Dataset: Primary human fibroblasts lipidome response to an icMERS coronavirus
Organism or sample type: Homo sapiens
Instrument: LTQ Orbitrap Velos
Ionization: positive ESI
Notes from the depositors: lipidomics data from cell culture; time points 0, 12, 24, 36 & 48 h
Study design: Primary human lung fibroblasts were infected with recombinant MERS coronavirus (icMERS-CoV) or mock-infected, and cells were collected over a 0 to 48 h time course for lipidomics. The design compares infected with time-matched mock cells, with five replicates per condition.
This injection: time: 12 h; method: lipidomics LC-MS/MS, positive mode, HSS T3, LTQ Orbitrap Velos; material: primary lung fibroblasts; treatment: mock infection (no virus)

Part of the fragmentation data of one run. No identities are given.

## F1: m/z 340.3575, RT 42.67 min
242.2809 (32)  247.1842 (18)  248.2129 (23)  265.2375 (15)  280.1791 (51)  281.2122 (28)  303.0844 (20)  305.3771 (22)  322.2664 (100)  323.3732 (74)

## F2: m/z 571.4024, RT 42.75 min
229.1975 (23)  334.3997 (32)  453.5524 (28)  454.3553 (22)  511.4589 (51)  513.4732 (53)  545.5107 (24)  553.4486 (100)  554.3932 (72)  562.8937 (27)

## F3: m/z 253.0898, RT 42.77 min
125.1013 (7)  193.1167 (21)  195.0363 (29)  196.1890 (8)  197.1978 (9)  207.1539 (16)  211.0806 (28)  217.1507 (25)  225.1883 (9)  235.1909 (100)

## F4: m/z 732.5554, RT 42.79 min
166.0387 (3)  183.9982 (100)  357.3441 (2)  419.4079 (2)  547.6344 (17)  563.4039 (3)  604.2940 (3)  688.3678 (4)  714.3607 (3)  715.5862 (15)

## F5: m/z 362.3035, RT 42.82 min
177.1812 (25)  270.3315 (42)  271.0149 (28)  287.3281 (31)  289.0952 (32)  307.2238 (48)  326.6958 (29)  344.3803 (92)  345.3943 (100)  346.1798 (26)

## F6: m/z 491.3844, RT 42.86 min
341.7096 (10)  391.1352 (9)  417.2995 (9)  431.3885 (15)  433.3749 (16)  445.5246 (8)  449.2945 (12)  473.4011 (100)  474.4822 (11)  482.7567 (14)

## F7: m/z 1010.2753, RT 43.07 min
340.1429 (15)  615.4636 (9)  636.2611 (100)  654.3720 (88)  656.8629 (9)  863.6143 (10)  865.6451 (7)  967.6076 (12)  991.4901 (6)  993.2911 (10)

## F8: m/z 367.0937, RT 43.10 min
255.1659 (10)  307.3172 (10)  308.9992 (99)  311.2953 (6)  325.2273 (6)  331.3625 (22)  340.1125 (46)  348.3536 (8)  349.3053 (100)  350.3245 (9)

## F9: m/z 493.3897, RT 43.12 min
270.2950 (7)  349.2290 (13)  375.3920 (12)  408.1734 (16)  409.1247 (11)  433.3372 (20)  434.4122 (16)  451.3770 (8)  475.4948 (100)  476.4308 (23)

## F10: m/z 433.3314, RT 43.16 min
85.0316 (38)  99.0498 (15)  126.9888 (69)  141.0165 (74)  148.9321 (6)  274.2764 (6)  275.0996 (69)  289.0995 (100)  293.1205 (27)  307.1873 (26)

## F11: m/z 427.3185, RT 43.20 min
128.9691 (23)  142.9999 (10)  185.0833 (13)  217.1277 (34)  269.2036 (100)  287.2324 (21)  307.3487 (54)  315.2843 (34)  409.3379 (39)  410.3845 (12)

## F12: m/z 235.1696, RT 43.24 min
118.0832 (100)  147.1375 (3)  164.1103 (3)  177.1202 (4)  179.1291 (10)  180.2044 (2)  199.1855 (4)  217.2620 (39)  218.1722 (5)  227.2505 (4)
